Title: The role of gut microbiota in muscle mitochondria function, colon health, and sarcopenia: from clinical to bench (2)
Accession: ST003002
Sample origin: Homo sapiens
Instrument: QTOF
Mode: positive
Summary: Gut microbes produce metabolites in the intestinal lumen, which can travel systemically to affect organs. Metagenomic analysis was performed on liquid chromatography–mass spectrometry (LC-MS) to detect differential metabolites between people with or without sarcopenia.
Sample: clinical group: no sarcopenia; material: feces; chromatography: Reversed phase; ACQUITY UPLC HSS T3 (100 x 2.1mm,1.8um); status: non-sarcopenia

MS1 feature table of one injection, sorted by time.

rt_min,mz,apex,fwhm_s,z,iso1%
2.18,253.152,8.6e2,4,-,-
2.18,239.089,4.8e2,49,-,-
2.18,218.087,4.1e2,3,-,-
2.18,156.139,3.6e2,2,-,-
2.19,238.071,9.2e2,4,-,-
2.19,223.093,7.3e2,7,-,-
2.20,68.995,7.0e2,57,-,-
2.20,181.086,6.1e2,38,-,-
2.20,97.065,3.8e2,10,-,-
2.20,93.070,3.6e2,20,-,-
2.20,141.005,3.4e2,10,-,-
2.21,127.075,6.2e2,28,-,-
2.21,177.011,3.8e2,2,-,-
2.21,101.007,3.4e2,4,-,-
2.22,121.029,9.1e2,5,-,-
2.22,83.050,4.8e2,6,-,-
2.22,196.144,4.3e2,3,-,-
2.22,95.086,3.5e2,10,-,-
2.23,322.201,8.5e2,3,-,-
2.23,237.122,7.9e2,3,-,-
2.23,69.516,5.0e2,39,-,-
2.23,123.081,4.0e2,4,-,-
2.23,366.129,3.3e2,2,-,-
2.23,79.055,3.2e2,8,-,-
2.23,118.086,3.2e2,3,-,-
2.23,254.150,7.8e2,3,-,-
2.23,139.075,6.4e2,57,-,-
2.24,227.128,3.4e2,4,-,-
2.24,56.966,3.1e2,17,-,-
2.25,133.928,2.6e2,3,-,-
2.26,98.060,4.9e2,2,-,-
2.26,283.165,3.2e2,3,-,-
2.27,116.070,7.6e2,13,-,-
2.27,230.042,6.3e2,3,-,-
2.27,122.965,4.6e2,84,-,-
2.27,171.101,4.2e2,4,-,-
2.28,251.136,4.3e2,4,-,-
2.28,190.049,3.1e2,2,-,-
2.28,251.089,2.6e2,4,-,-
2.28,259.176,8.5e2,3,-,-
2.28,126.999,4.1e2,18,-,-
2.28,218.084,4.0e2,2,-,-
2.28,91.055,2.6e2,3,-,-
2.28,107.086,2.4e2,4,-,-
2.29,286.110,4.9e2,2,-,-
2.29,253.105,3.8e2,7,-,-
2.30,253.128,5.3e2,2,-,-
2.30,223.095,4.9e2,4,-,-
2.30,113.060,3.9e2,16,-,-
2.30,217.104,3.0e2,2,-,-
2.31,122.096,8.0e2,3,-,-
2.31,216.102,6.4e2,3,-,-
2.31,111.044,3.9e2,2,-,-
2.31,79.055,3.0e2,3,-,-
2.31,171.981,2.8e2,3,-,-
2.32,197.080,6.2e2,22,-,-
2.32,155.070,5.6e2,21,-,-
2.32,192.068,4.9e2,2,-,-
2.32,150.055,4.1e2,2,-,-
2.33,269.099,7.9e2,3,-,-
2.33,247.118,7.3e2,2,-,-
2.33,229.107,4.2e2,2,-,-
2.33,86.061,3.7e2,3,-,-
2.33,117.073,3.3e2,2,-,-
2.33,159.993,5.0e2,156,-,-
2.33,179.070,4.2e2,18,-,-
2.33,338.967,3.7e2,26,-,-
2.34,289.152,6.1e2,4,-,-
2.34,266.162,5.2e2,4,-,-
2.35,94.041,6.9e2,4,-,-
2.35,163.116,4.4e2,3,-,-
2.35,232.110,3.6e2,2,-,-
2.36,151.092,4.2e2,2,-,-
2.37,150.085,5.3e2,3,-,-
2.37,135.097,3.0e2,3,-,-
2.37,218.139,3.0e2,2,-,-
2.37,313.126,4.0e2,3,-,-
2.37,133.086,3.8e2,2,-,-
2.38,159.091,9.1e2,3,-,-
2.38,486.268,7.2e2,3,-,-
2.38,144.081,5.6e2,3,-,-
2.38,132.081,5.4e2,2,-,-
2.38,425.191,5.1e2,5,-,-
2.38,113.060,3.0e2,3,-,-
2.38,303.063,2.8e2,2,-,-
2.39,277.105,8.4e2,2,-,-
2.39,215.089,2.4e2,3,-,-
2.40,146.118,7.9e2,3,-,-
2.41,229.106,4.0e2,3,-,-
2.41,155.107,3.0e2,2,-,-
2.42,115.954,2.5e2,3,-,-
2.42,222.087,9.6e2,3,-,-
2.42,420.252,7.2e2,3,-,-
2.42,91.055,5.3e2,49,-,-
2.42,141.006,3.6e2,14,-,-
2.42,206.118,3.4e2,3,-,-
2.43,119.073,7.1e2,3,-,-
2.43,118.066,5.7e2,5,-,-
2.43,74.932,4.0e2,49,-,-
2.43,298.015,3.6e2,2,-,-
